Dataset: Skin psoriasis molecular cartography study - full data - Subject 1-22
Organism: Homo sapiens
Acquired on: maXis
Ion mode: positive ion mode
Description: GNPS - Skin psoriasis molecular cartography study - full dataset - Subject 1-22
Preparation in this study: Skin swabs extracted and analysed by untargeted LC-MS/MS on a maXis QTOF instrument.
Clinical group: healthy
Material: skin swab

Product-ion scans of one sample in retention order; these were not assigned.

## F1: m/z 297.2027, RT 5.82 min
```
297.206 | 999,
257.247 | 202,
209.154 | 187,
234.198 | 175,
214.923 | 165,
275.072 | 157,
181.089 | 145,
279.237 | 137,
275.251 | 130,
279.210 | 125,
223.061 | 122,
223.099 | 120,
260.954 | 102,
215.062 | 92,
152.159 | 80,
258.248 | 77,
153.127 | 57,
235.950 | 57,
263.041 | 55,
99.079 | 52
```

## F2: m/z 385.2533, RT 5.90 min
```
385.258 | 999,
293.132 | 68,
313.171 | 66,
97.061 | 65,
107.083 | 56,
383.248 | 56,
369.281 | 55,
281.236 | 50,
266.250 | 49,
181.159 | 36,
260.160 | 35,
257.213 | 33,
371.249 | 23,
303.323 | 19,
123.113 | 13
```

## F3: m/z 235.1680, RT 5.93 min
```
107.047 | 999,
86.094 | 919,
194.941 | 919,
180.133 | 444,
180.220 | 254
```

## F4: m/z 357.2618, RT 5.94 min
```
357.265 | 999,
107.068 | 144,
89.061 | 88,
347.888 | 76,
355.191 | 75,
114.093 | 73,
187.025 | 72,
239.240 | 71,
355.396 | 70,
119.052 | 62,
355.298 | 62,
207.171 | 50,
355.327 | 48,
313.993 | 32,
288.918 | 28,
332.299 | 22
```

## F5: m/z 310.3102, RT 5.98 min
```
310.314 | 999,
139.075 | 203,
268.073 | 159,
308.220 | 134,
123.043 | 131,
175.147 | 118,
280.308 | 113,
250.879 | 98,
292.290 | 98,
240.073 | 95,
264.074 | 82,
290.279 | 67,
290.309 | 46
```

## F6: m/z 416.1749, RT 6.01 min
```
393.168 | 999,
303.183 | 671,
319.288 | 335,
267.166 | 281,
182.962 | 279,
320.286 | 257,
412.176 | 220,
376.147 | 198,
411.175 | 172,
285.173 | 151,
89.063 | 146,
305.186 | 144,
183.119 | 135,
394.165 | 125,
304.183 | 118,
375.143 | 118,
283.170 | 111,
414.346 | 106,
297.139 | 104,
313.061 | 102,
395.163 | 94,
398.261 | 94
```

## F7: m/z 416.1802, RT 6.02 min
```
393.162 | 999,
319.285 | 858,
303.181 | 767,
304.185 | 527,
394.171 | 437,
375.150 | 378,
165.053 | 346,
411.186 | 326,
227.125 | 271,
380.253 | 263,
269.136 | 252,
285.173 | 244,
111.080 | 220,
247.087 | 208,
102.093 | 205,
295.257 | 197,
395.197 | 193,
211.207 | 189,
281.245 | 177,
320.284 | 177,
229.114 | 173,
248.171 | 161
```

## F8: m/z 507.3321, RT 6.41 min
```
507.333 | 999,
489.352 | 75,
288.140 | 70,
239.155 | 65,
321.167 | 60,
125.130 | 58,
208.106 | 58,
183.128 | 57,
133.100 | 56,
461.193 | 56,
111.079 | 55,
421.267 | 55,
207.131 | 51,
309.279 | 51,
189.094 | 50,
217.200 | 50,
255.233 | 48,
136.004 | 46,
455.347 | 46,
505.303 | 45,
455.385 | 44,
389.241 | 43
```

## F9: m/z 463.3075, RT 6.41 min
```
461.280 | 999,
120.966 | 942,
247.175 | 870,
442.150 | 870,
420.233 | 842,
213.164 | 828,
222.963 | 799,
337.327 | 785,
411.311 | 785,
319.225 | 756,
447.315 | 642,
194.994 | 628,
181.081 | 614,
458.551 | 614,
393.327 | 599,
445.169 | 585,
452.209 | 571,
461.400 | 557,
194.125 | 528,
456.202 | 514,
333.954 | 485,
337.276 | 442
```

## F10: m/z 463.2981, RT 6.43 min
```
461.290 | 999,
425.201 | 824,
443.347 | 640,
191.105 | 601,
461.322 | 582,
249.197 | 572,
456.180 | 553,
426.355 | 533,
337.165 | 465,
441.975 | 446,
451.215 | 417,
456.213 | 407,
239.160 | 388,
177.111 | 359,
447.352 | 359,
369.196 | 349,
336.255 | 339,
415.179 | 339,
459.149 | 339,
337.231 | 330,
443.216 | 291,
347.049 | 272
```

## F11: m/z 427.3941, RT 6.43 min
```
324.325 | 999,
427.389 | 291,
325.328 | 285,
93.069 | 28,
367.161 | 27,
324.268 | 25,
425.259 | 24,
385.179 | 23,
310.296 | 22,
311.196 | 21,
284.100 | 21
```

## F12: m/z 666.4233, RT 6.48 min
```
184.073 | 999,
666.432 | 427,
185.074 | 56,
664.424 | 34,
556.246 | 29,
177.126 | 24,
305.291 | 22,
392.238 | 20
```

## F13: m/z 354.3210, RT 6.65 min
```
331.300 | 999,
354.316 | 894,
147.084 | 168,
349.308 | 117,
161.130 | 116,
99.060 | 110,
313.298 | 102,
131.085 | 95,
297.301 | 87,
332.303 | 78,
314.293 | 75,
352.213 | 75,
187.027 | 71,
235.093 | 68,
327.220 | 66,
215.806 | 59,
248.215 | 54,
292.153 | 54,
230.143 | 48
```

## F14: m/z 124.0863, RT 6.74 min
```
124.085 | 999,
83.063 | 81
```

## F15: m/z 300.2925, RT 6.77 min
```
109.098 | 999,
283.271 | 708,
169.157 | 475,
298.343 | 475,
282.271 | 398
```

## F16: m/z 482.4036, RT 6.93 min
```
465.376 | 999,
482.397 | 616,
283.170 | 270,
466.387 | 246,
271.256 | 108,
89.057 | 105,
411.149 | 94,
421.351 | 86,
177.113 | 85,
467.388 | 80,
251.081 | 61,
133.083 | 57,
272.272 | 54,
371.097 | 54,
223.061 | 53,
397.288 | 52,
210.067 | 51,
429.328 | 50,
190.161 | 49,
225.041 | 48,
284.186 | 47,
239.139 | 46
```

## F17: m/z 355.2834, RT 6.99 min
```
355.280 | 999,
331.305 | 119,
313.292 | 28,
332.307 | 27,
314.299 | 25,
269.147 | 21,
146.106 | 19,
89.040 | 17,
333.305 | 14,
93.040 | 14,
123.117 | 13,
251.267 | 13,
128.070 | 13,
177.134 | 12,
218.043 | 11,
147.087 | 10,
339.222 | 10,
349.318 | 9,
256.910 | 8,
141.108 | 8,
353.244 | 6,
197.854 | 6
```

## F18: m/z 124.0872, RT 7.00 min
```
124.087 | 999,
124.035 | 149,
123.080 | 88
```

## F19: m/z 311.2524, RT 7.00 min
```
311.254 | 999,
121.102 | 55,
163.142 | 41,
195.177 | 41,
115.074 | 34,
151.111 | 31,
155.100 | 29,
181.203 | 28,
197.193 | 26,
301.046 | 22
```

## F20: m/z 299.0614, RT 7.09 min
```
299.060 | 999,
266.996 | 101,
226.048 | 95,
283.035 | 95,
257.286 | 94,
225.043 | 75,
229.015 | 67,
95.086 | 66,
174.101 | 61,
284.026 | 61,
81.069 | 58,
256.267 | 53,
286.007 | 52,
187.120 | 46,
257.263 | 45,
257.241 | 44,
262.265 | 44,
205.017 | 39,
269.993 | 31,
250.972 | 28,
281.047 | 22,
240.978 | 16
```

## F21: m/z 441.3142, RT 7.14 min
```
441.318 | 999,
361.328 | 268,
439.224 | 60,
95.048 | 50,
299.294 | 44,
351.228 | 39,
89.063 | 38,
362.347 | 36,
151.097 | 35,
311.154 | 33,
209.201 | 31,
181.085 | 29,
269.184 | 29,
251.127 | 28,
153.160 | 28,
240.185 | 27,
369.290 | 23,
123.115 | 21,
239.237 | 21,
211.237 | 20,
379.683 | 19,
425.348 | 19
```

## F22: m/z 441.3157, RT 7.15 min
```
441.320 | 999,
361.331 | 121,
133.086 | 30,
149.136 | 29,
151.099 | 29,
309.144 | 28,
425.288 | 28,
161.058 | 27,
335.106 | 26,
97.099 | 25,
439.347 | 21,
157.093 | 21,
383.205 | 21,
362.315 | 20,
267.162 | 19,
209.069 | 19,
397.357 | 18,
423.207 | 17,
111.114 | 16,
274.061 | 16,
369.279 | 15,
299.293 | 14
```

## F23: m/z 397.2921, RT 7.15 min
```
397.290 | 999,
155.097 | 41,
395.367 | 39,
296.149 | 35,
183.174 | 31,
309.134 | 31,
372.181 | 21,
235.093 | 19,
255.241 | 18,
378.295 | 14
```

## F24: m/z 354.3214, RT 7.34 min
```
354.317 | 999,
331.300 | 981,
313.289 | 398,
332.307 | 296,
117.074 | 147,
349.312 | 110,
316.295 | 84,
147.078 | 74,
131.096 | 63,
333.295 | 63,
95.020 | 62,
132.100 | 60,
84.087 | 57,
116.061 | 56,
121.069 | 54,
95.079 | 51,
314.290 | 51,
153.089 | 50,
167.179 | 46,
247.083 | 45,
272.144 | 42,
293.249 | 42
```

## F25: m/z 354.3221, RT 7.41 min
```
331.300 | 999,
354.319 | 747,
313.294 | 201,
349.313 | 179,
113.077 | 121,
332.307 | 115,
219.141 | 100,
107.055 | 94,
79.020 | 91,
261.231 | 89,
155.090 | 76,
85.048 | 64,
101.043 | 63,
277.226 | 63,
230.139 | 62,
314.304 | 60,
75.025 | 49,
143.080 | 49,
251.275 | 46,
309.231 | 45,
165.095 | 41,
295.156 | 39
```

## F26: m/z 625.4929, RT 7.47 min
```
622.034 | 999,
133.084 | 734,
623.034 | 686,
625.495 | 589,
283.262 | 414,
177.113 | 373,
89.062 | 369,
221.136 | 339,
117.091 | 259,
415.262 | 255,
283.176 | 206,
239.153 | 199,
97.103 | 194,
313.309 | 187,
613.338 | 184,
333.185 | 177,
219.123 | 162,
265.160 | 155,
351.964 | 153,
358.336 | 146,
195.174 | 138,
540.002 | 138
```

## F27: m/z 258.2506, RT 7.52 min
```
258.250 | 999,
109.099 | 124,
117.092 | 114,
188.169 | 100,
107.085 | 89,
95.085 | 88,
174.157 | 81,
97.065 | 80,
181.170 | 70,
89.060 | 69,
103.071 | 64,
167.142 | 64,
145.123 | 58,
243.202 | 57,
100.117 | 56,
115.074 | 56,
129.089 | 55,
85.092 | 52,
111.118 | 51,
177.153 | 51,
112.120 | 49,
97.100 | 48
```

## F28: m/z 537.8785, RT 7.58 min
```
177.110 | 999,
89.058 | 929,
133.086 | 549,
465.317 | 443,
377.214 | 378,
221.137 | 340,
313.310 | 321,
333.193 | 317,
525.285 | 302,
353.213 | 286,
331.182 | 274,
421.245 | 260,
535.361 | 246,
373.710 | 211,
314.314 | 192,
311.294 | 188,
97.097 | 183,
536.364 | 181,
265.169 | 176,
463.250 | 166,
175.094 | 162,
179.115 | 162
```

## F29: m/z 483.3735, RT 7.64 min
```
483.375 | 999,
481.350 | 262,
188.106 | 105,
425.337 | 101,
265.217 | 99,
359.280 | 89,
133.087 | 82,
141.162 | 81,
481.526 | 70,
227.122 | 62,
238.109 | 62,
82.944 | 61,
85.102 | 58,
161.128 | 56,
137.129 | 54,
340.273 | 54,
225.116 | 53,
248.002 | 52,
339.269 | 52,
355.311 | 52,
237.116 | 49,
239.156 | 48
```

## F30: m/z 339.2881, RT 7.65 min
```
339.285 | 999,
187.162 | 23,
141.076 | 22,
321.299 | 21,
297.112 | 20,
243.210 | 19,
214.091 | 18,
337.105 | 17,
235.136 | 16,
251.235 | 13,
267.123 | 12,
267.259 | 12,
304.233 | 10
```

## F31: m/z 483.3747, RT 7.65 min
```
483.375 | 999,
481.358 | 304,
97.067 | 62,
104.078 | 54,
425.345 | 54,
215.172 | 52,
463.407 | 50,
110.068 | 50,
227.123 | 50,
217.151 | 49,
133.093 | 48,
395.163 | 48,
189.121 | 46,
167.114 | 45,
228.135 | 45,
468.383 | 43,
441.293 | 42,
87.043 | 41,
99.079 | 40,
95.088 | 38,
443.352 | 38,
467.388 | 38
```

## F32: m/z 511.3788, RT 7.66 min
```
451.352 | 999,
511.371 | 534,
203.178 | 494,
509.370 | 389,
247.171 | 349,
227.096 | 345,
175.151 | 338,
201.164 | 323,
187.151 | 301,
248.177 | 254,
119.082 | 251,
210.163 | 236,
229.192 | 236,
205.197 | 233,
249.183 | 233,
189.169 | 222,
453.369 | 222,
188.152 | 211,
131.088 | 203,
225.160 | 193,
339.321 | 193,
133.098 | 189
```

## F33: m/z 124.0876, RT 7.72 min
```
124.086 | 999,
107.053 | 23
```

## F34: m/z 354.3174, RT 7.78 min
```
331.305 | 999,
354.318 | 669,
332.308 | 217,
349.311 | 128,
117.070 | 99,
313.290 | 97,
135.082 | 76,
95.082 | 74,
197.230 | 55,
145.050 | 50,
99.061 | 48,
147.078 | 47,
167.118 | 44,
75.031 | 44,
240.219 | 44,
113.027 | 42,
245.248 | 39,
253.296 | 38,
144.103 | 38,
289.253 | 37,
235.205 | 33,
317.126 | 33
```

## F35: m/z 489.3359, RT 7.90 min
```
265.083 | 999,
185.116 | 160,
469.400 | 158,
190.098 | 133,
234.114 | 113,
233.113 | 109,
99.119 | 102,
329.282 | 102,
487.336 | 95,
487.365 | 95,
429.284 | 91,
419.224 | 86,
282.248 | 66,
487.426 | 66,
235.131 | 63,
378.208 | 63,
427.281 | 61,
439.422 | 61,
349.932 | 57,
451.374 | 56,
471.358 | 39,
355.943 | 34
```

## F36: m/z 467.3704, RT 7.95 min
```
467.372 | 999,
465.372 | 144,
100.081 | 83,
209.118 | 79,
265.155 | 72,
150.104 | 66,
307.151 | 65,
177.093 | 63,
157.095 | 62,
187.040 | 62,
145.103 | 61,
192.110 | 55,
109.073 | 53,
193.120 | 53,
373.127 | 53,
149.094 | 52,
263.041 | 52,
423.314 | 52,
430.352 | 48,
366.273 | 44,
440.392 | 42,
355.238 | 41
```

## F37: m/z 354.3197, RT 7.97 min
```
354.317 | 999,
331.302 | 966,
332.301 | 200,
313.290 | 141,
314.293 | 123,
349.316 | 121,
117.074 | 108,
95.016 | 101,
93.035 | 92,
135.081 | 74,
121.069 | 70,
286.273 | 66,
100.067 | 55,
229.196 | 55,
203.192 | 53,
127.094 | 52,
114.073 | 50,
148.082 | 50,
123.093 | 49,
350.322 | 47,
315.294 | 45,
207.094 | 44
```

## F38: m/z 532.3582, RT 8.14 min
```
532.361 | 999,
133.085 | 229,
89.059 | 194,
177.113 | 189,
525.281 | 175,
233.181 | 171,
175.134 | 123,
521.359 | 116,
115.112 | 110,
117.088 | 108,
529.887 | 108,
522.374 | 107,
327.213 | 104,
97.099 | 102,
289.165 | 82,
227.124 | 80,
377.208 | 80,
349.182 | 73,
289.132 | 71,
254.290 | 70,
175.097 | 69,
399.265 | 68
```

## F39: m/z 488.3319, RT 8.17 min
```
488.335 | 999,
133.086 | 923,
377.220 | 474,
481.264 | 416,
233.121 | 328,
235.131 | 310,
215.145 | 285,
166.095 | 273,
177.106 | 270,
107.072 | 267,
486.377 | 258,
221.135 | 231,
155.095 | 222,
197.067 | 216,
183.209 | 213,
283.165 | 210,
173.091 | 206,
111.118 | 197,
89.064 | 194,
195.131 | 194,
236.138 | 194,
135.095 | 191
```

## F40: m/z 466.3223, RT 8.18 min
```
89.061 | 999,
211.129 | 519,
133.081 | 480,
331.183 | 422,
199.093 | 415,
221.133 | 402,
237.113 | 383,
283.183 | 383,
191.107 | 370,
371.321 | 344,
213.161 | 331,
386.379 | 311,
445.333 | 298,
221.229 | 279,
437.249 | 272,
444.298 | 272,
432.234 | 253,
459.285 | 246,
463.422 | 234,
413.298 | 221,
132.886 | 214,
215.112 | 207
```

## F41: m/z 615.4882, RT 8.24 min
```
455.370 | 999,
359.242 | 576,
597.467 | 369,
313.271 | 367,
217.147 | 344,
341.232 | 256,
360.239 | 241,
125.099 | 220,
409.336 | 218,
615.487 | 209,
285.208 | 169,
240.240 | 162,
199.130 | 149,
95.086 | 137,
264.169 | 135,
452.174 | 132,
209.125 | 130,
307.259 | 130,
600.481 | 130,
143.110 | 120,
175.121 | 120,
598.471 | 117
```

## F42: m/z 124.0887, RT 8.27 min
```
124.086 | 999,
124.037 | 124,
123.092 | 34
```

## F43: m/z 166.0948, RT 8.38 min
```
124.089 | 999,
149.090 | 348,
148.090 | 317,
151.013 | 194,
125.083 | 189,
150.062 | 66
```

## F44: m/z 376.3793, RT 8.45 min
```
107.070 | 999,
359.348 | 560,
108.082 | 187,
149.089 | 132,
342.008 | 132,
360.351 | 115,
358.163 | 93,
374.296 | 91,
268.155 | 74,
371.786 | 49,
359.888 | 44,
360.423 | 30
```

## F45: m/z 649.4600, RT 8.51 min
```
649.465 | 999,
647.480 | 104,
393.224 | 100,
477.349 | 92,
647.388 | 75,
314.248 | 56,
347.232 | 53,
646.492 | 47,
179.139 | 45,
192.991 | 42,
111.084 | 40,
530.018 | 40,
183.100 | 40,
227.193 | 40,
211.139 | 39,
198.123 | 38,
603.904 | 38,
101.073 | 37,
475.443 | 37,
209.075 | 36,
610.550 | 36,
371.230 | 35
```

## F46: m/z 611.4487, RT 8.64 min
```
611.449 | 999,
125.086 | 41,
95.083 | 27,
412.287 | 27,
609.467 | 26,
125.070 | 26,
170.056 | 24,
403.268 | 24,
143.102 | 23,
161.094 | 23,
608.480 | 22,
185.155 | 21,
261.168 | 21,
365.093 | 20,
411.275 | 20,
510.278 | 20,
209.155 | 19,
331.215 | 19,
413.012 | 19,
317.210 | 18,
246.195 | 18,
297.079 | 18
```

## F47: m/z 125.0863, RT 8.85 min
```
125.086 | 999,
99.046 | 48,
108.080 | 42,
83.058 | 32
```

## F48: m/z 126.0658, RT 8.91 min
```
126.067 | 999,
125.085 | 598,
126.090 | 124,
126.125 | 91,
125.890 | 41
```

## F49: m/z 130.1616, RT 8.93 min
```
130.159 | 999,
86.041 | 111,
85.041 | 109,
87.017 | 97,
93.095 | 25
```

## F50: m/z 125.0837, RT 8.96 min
```
107.059 | 999,
94.859 | 780
```

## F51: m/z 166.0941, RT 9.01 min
```
166.098 | 999,
124.088 | 102,
125.086 | 47,
149.081 | 15,
82.025 | 14,
124.129 | 5
```

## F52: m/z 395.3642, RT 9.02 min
```
395.368 | 999,
159.116 | 168,
169.038 | 168,
213.152 | 142,
199.145 | 129,
168.043 | 119,
255.214 | 119,
265.145 | 114,
295.172 | 88,
393.304 | 88,
241.186 | 87,
301.285 | 83,
333.205 | 83,
240.185 | 74,
207.031 | 72,
233.131 | 72,
220.216 | 69,
137.129 | 65,
247.258 | 64,
393.203 | 64,
234.023 | 57,
336.267 | 56
```

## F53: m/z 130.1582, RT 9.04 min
```
130.160 | 999,
130.061 | 362,
130.098 | 251,
129.062 | 80
```

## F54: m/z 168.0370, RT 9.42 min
```
168.036 | 999,
125.086 | 351,
152.005 | 351,
124.090 | 267,
150.063 | 198
```

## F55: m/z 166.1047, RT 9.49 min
```
124.086 | 999,
125.083 | 195,
148.089 | 114
```

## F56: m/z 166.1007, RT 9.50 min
```
166.098 | 999,
124.087 | 165,
148.102 | 24,
148.087 | 23,
151.117 | 21,
81.045 | 21,
97.079 | 19,
123.077 | 17,
125.069 | 17,
149.071 | 17,
123.095 | 15
```

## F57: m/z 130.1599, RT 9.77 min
```
130.159 | 999,
87.019 | 58
```

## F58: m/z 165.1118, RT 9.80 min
```
165.112 | 999,
124.084 | 783,
148.083 | 131
```

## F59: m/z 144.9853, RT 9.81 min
```
144.983 | 999,
121.967 | 770,
103.955 | 306,
131.961 | 164,
85.045 | 97,
104.045 | 95,
117.979 | 82,
103.050 | 64,
122.075 | 50,
136.062 | 30
```

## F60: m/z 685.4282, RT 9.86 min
```
685.434 | 999,
683.437 | 18,
665.466 | 13,
284.814 | 8,
173.078 | 7,
327.063 | 6,
403.256 | 6,
141.153 | 6,
269.135 | 5,
151.052 | 5,
255.121 | 5,
371.237 | 5,
496.281 | 5
```

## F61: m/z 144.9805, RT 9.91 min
```
121.967 | 999,
85.042 | 170,
123.966 | 157,
131.955 | 88,
85.070 | 39
```

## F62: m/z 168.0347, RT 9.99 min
```
168.036 | 999,
126.108 | 297,
151.011 | 213,
166.098 | 54
```
